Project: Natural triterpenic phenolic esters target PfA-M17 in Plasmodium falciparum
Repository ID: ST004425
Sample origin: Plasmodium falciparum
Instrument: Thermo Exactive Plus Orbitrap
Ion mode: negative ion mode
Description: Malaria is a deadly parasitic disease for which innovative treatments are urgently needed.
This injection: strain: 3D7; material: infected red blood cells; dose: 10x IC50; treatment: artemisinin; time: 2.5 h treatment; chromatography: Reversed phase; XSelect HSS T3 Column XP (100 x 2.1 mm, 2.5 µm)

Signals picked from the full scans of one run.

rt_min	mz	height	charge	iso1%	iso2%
0.07	96.969	1.5e6	-	-	-
0.08	116.928	7.5e5	-	-	-
0.10	96.969	1.4e6	-	-	-
0.12	116.928	9.2e5	-	-	-
0.20	96.969	1.3e6	-	-	-
0.29	96.969	1.3e6	-	-	-
0.39	119.034	4.2e5	-	-	-
0.40	96.969	1.3e6	-	-	-
0.40	116.928	9.4e5	-	-	-
0.44	96.969	1.3e6	-	-	-
0.45	155.001	7.9e5	-	-	-
0.50	119.034	4.1e5	-	-	-
0.53	116.928	1.0e6	-	-	-
0.59	96.969	1.3e6	-	-	-
0.64	116.928	1.1e6	-	-	-
0.64	155.001	8.4e5	-	-	-
0.70	116.928	1.1e6	-	-	-
0.77	96.969	1.3e6	-	-	-
0.77	116.928	1.2e6	-	-	-
0.77	119.034	4.3e5	-	-	-
0.80	232.974	4.8e5	1	8	-
0.81	116.928	1.2e6	-	-	-
0.85	236.991	1.1e6	1	4	16
0.85	176.980	6.9e5	1	3	48
0.86	485.047	4.5e5	1	44	36
0.87	425.039	7.7e5	1	26	25
0.88	284.028	6.7e5	-	-	-
0.88	507.041	6.1e5	1	35	24
0.90	365.030	3.5e6	1	13	14
0.90	447.033	3.1e6	1	17	13
0.90	529.035	8.3e5	1	24	11
0.90	169.047	7.3e5	-	-	-
0.91	611.038	4.1e5	1	29	17
0.93	463.007	6.4e5	1	17	22
0.93	119.034	4.9e5	-	-	-
0.94	169.047	8.2e5	-	-	-
0.94	381.004	5.0e5	-	-	-
1.02	119.034	5.8e5	-	-	-
1.02	141.062	5.0e5	-	-	-
1.03	141.013	1.2e6	-	-	-
1.04	223.013	4.5e5	-	-	-
1.08	143.020	1.9e6	-	-	-
1.09	157.993	8.6e5	-	-	-
1.11	141.062	5.5e5	-	-	-
1.13	143.020	2.4e6	-	-	-
1.13	141.008	6.4e5	-	-	-
1.16	223.013	5.9e5	-	-	-
1.16	797.038	9.9e5	-	-	-
1.17	336.969	2.4e6	1	10	14
1.17	119.034	7.8e5	1	6	-
1.18	140.778	5.3e5	-	-	-
1.19	731.009	3.4e6	1	21	8
1.19	715.035	2.9e6	1	20	-
1.19	582.977	2.8e6	1	17	12
1.19	418.972	2.7e6	1	11	15
1.19	500.975	2.7e6	1	14	13
1.19	664.980	2.2e6	1	18	15
1.19	746.983	1.7e6	1	19	15
1.19	169.047	1.3e6	1	9	-
1.19	102.055	6.8e5	-	-	-
1.19	680.954	4.9e5	1	23	-
1.19	779.997	4.0e5	-	-	-
1.20	173.103	1.4e6	-	-	-
1.20	254.967	4.9e5	1	14	19
1.20	772.010	4.7e5	-	-	-
1.20	598.952	4.6e5	-	-	-
1.21	762.956	4.2e5	1	26	-
1.22	140.970	8.0e5	-	-	-
1.22	141.028	6.8e5	-	-	-
1.22	512.069	4.0e5	1	15	-
1.23	102.056	2.9e6	1	5	-
1.23	430.066	7.6e5	1	16	-
1.24	236.064	2.8e6	1	9	-
1.24	173.103	2.0e6	1	8	-
1.24	266.061	1.9e6	1	8	-
1.24	348.064	1.4e6	1	12	-
1.24	255.106	9.6e5	1	10	-
1.24	318.067	7.7e5	1	13	-
1.25	263.096	9.6e5	1	13	5
1.25	337.109	4.9e5	-	-	-
1.26	217.002	6.6e5	-	-	-
1.26	275.067	5.6e5	1	8	-
1.27	145.061	3.2e6	-	-	-
1.27	193.064	2.0e6	1	9	5
1.27	238.030	1.0e6	-	-	-
1.27	320.032	7.5e5	-	-	-
1.28	186.037	4.5e6	1	5	-
1.28	156.027	4.2e6	1	4	-
1.28	213.048	3.4e6	1	7	1
1.28	415.182	8.7e5	1	20	-
1.28	295.051	7.9e5	-	-	-
1.28	268.040	7.8e5	-	-	-
1.28	201.048	7.5e5	-	-	-
1.28	228.059	6.1e5	-	-	-
1.28	309.067	5.2e5	-	-	-
1.28	321.079	4.9e5	1	12	-
1.28	252.045	4.5e5	-	-	-
1.29	227.064	2.7e6	1	8	-
1.29	170.043	2.6e6	-	-	-
1.29	254.087	1.7e6	1	9	27
1.29	272.085	1.0e6	-	-	-
1.29	258.069	9.8e5	-	-	-
1.29	242.075	9.2e5	-	-	-
1.29	299.096	8.2e5	-	-	-
1.29	231.059	6.6e5	-	-	-
1.29	215.064	6.2e5	-	-	-
1.29	401.096	6.0e5	-	-	-
1.29	217.118	4.9e5	1	11	-
1.29	114.019	4.7e5	-	-	-
1.29	285.080	4.0e5	-	-	-
1.30	284.097	4.0e6	1	10	-
1.30	113.035	2.1e6	1	4	-
1.30	268.102	2.1e6	1	11	-
1.30	405.141	2.0e6	1	12	-
1.30	311.108	1.6e6	1	11	28
1.30	364.115	1.5e6	-	-	-
1.30	127.051	1.3e6	1	6	-
1.30	391.125	1.3e6	1	12	-
1.30	348.119	1.1e6	-	-	-
1.30	214.048	7.3e5	1	7	-
1.30	334.104	6.4e5	-	-	-
1.30	335.067	5.6e5	-	-	-
1.30	291.130	5.4e5	-	-	-
1.30	277.114	5.4e5	-	-	-
1.31	497.170	4.4e6	1	14	8
1.31	369.143	4.3e6	1	11	4
1.31	130.050	2.1e6	-	-	-
1.31	155.001	9.9e5	-	-	-
1.31	174.956	4.5e5	-	-	-
1.32	118.050	2.3e6	1	5	-
1.32	333.078	1.5e6	1	7	6
1.32	89.024	8.6e5	-	-	-
1.32	161.045	8.0e5	-	-	-
1.32	735.268	7.4e5	1	22	8
1.32	128.035	5.1e5	1	10	-
1.32	143.034	4.2e5	-	-	-
1.33	113.024	7.4e5	-	-	-
1.33	236.571	4.1e5	-	-	-
1.34	130.050	3.2e6	1	6	-
1.34	104.035	2.7e6	-	-	-
1.34	238.088	1.9e6	-	-	-
1.34	713.286	1.8e6	1	27	10
1.36	89.024	4.1e6	1	3	-
1.37	325.124	3.0e6	1	14	-
1.37	118.050	2.1e6	-	-	-
1.37	237.095	1.6e6	1	12	39
1.37	104.035	1.2e6	-	-	-
1.37	298.113	1.0e6	1	10	-
1.37	237.075	5.7e5	-	-	-
1.38	161.045	3.5e6	1	6	-
1.38	119.034	3.0e6	1	5	1
1.38	143.034	2.2e6	1	8	-
1.38	101.024	1.5e6	1	6	-
1.38	238.091	1.4e6	-	-	-
1.38	131.034	8.4e5	1	7	-
1.38	477.174	7.3e5	1	18	12
1.38	149.045	7.2e5	-	-	-
1.38	310.113	5.5e5	1	14	-
1.38	116.928	4.2e5	-	-	-
1.39	113.024	2.3e6	1	5	-
1.39	359.118	1.5e6	1	13	-
1.39	658.253	1.4e6	1	31	8
1.39	237.116	4.5e5	-	-	-
1.40	600.218	8.8e5	1	27	-
1.41	328.126	7.2e5	-	-	-
1.41	236.990	5.6e5	1	8	-
1.42	378.109	3.7e6	1	12	5
1.42	320.074	3.2e6	-	-	-
1.42	603.221	4.3e5	1	19	-
1.42	310.124	4.0e5	1	20	-
1.43	422.141	2.6e6	1	15	3
1.43	143.034	1.5e6	-	-	-
1.43	130.061	7.3e5	-	-	-
1.43	561.174	5.3e5	1	19	-
1.43	169.046	4.5e5	1	21	-
1.45	323.076	1.8e6	-	-	-
1.45	425.144	9.8e5	-	-	-
1.45	297.121	5.8e5	-	-	-
1.45	281.029	5.4e5	-	-	-
1.46	114.055	3.5e6	1	6	-
1.46	272.089	5.8e5	1	10	-
1.47	141.016	3.1e6	-	-	-
1.47	89.024	2.6e6	-	-	-
1.47	131.046	1.2e6	-	-	-
1.47	294.118	9.5e5	1	14	-
1.47	116.928	5.5e5	-	-	-
1.49	114.055	3.1e6	1	7	-
1.49	215.032	1.5e6	1	7	33
1.49	149.045	3.9e5	-	-	-
1.60	319.093	1.9e6	1	10	5
1.60	321.078	4.5e5	1	10	-
1.62	116.071	2.0e6	-	-	-
1.62	222.014	8.4e5	-	-	-
1.63	324.081	9.4e5	1	10	-
1.66	296.134	2.1e6	1	11	1
1.67	299.136	1.3e6	1	11	-
1.68	255.131	1.1e6	1	10	-
1.68	376.151	4.3e5	1	13	-
1.69	155.001	4.6e5	-	-	-
1.69	214.048	4.0e5	1	8	8
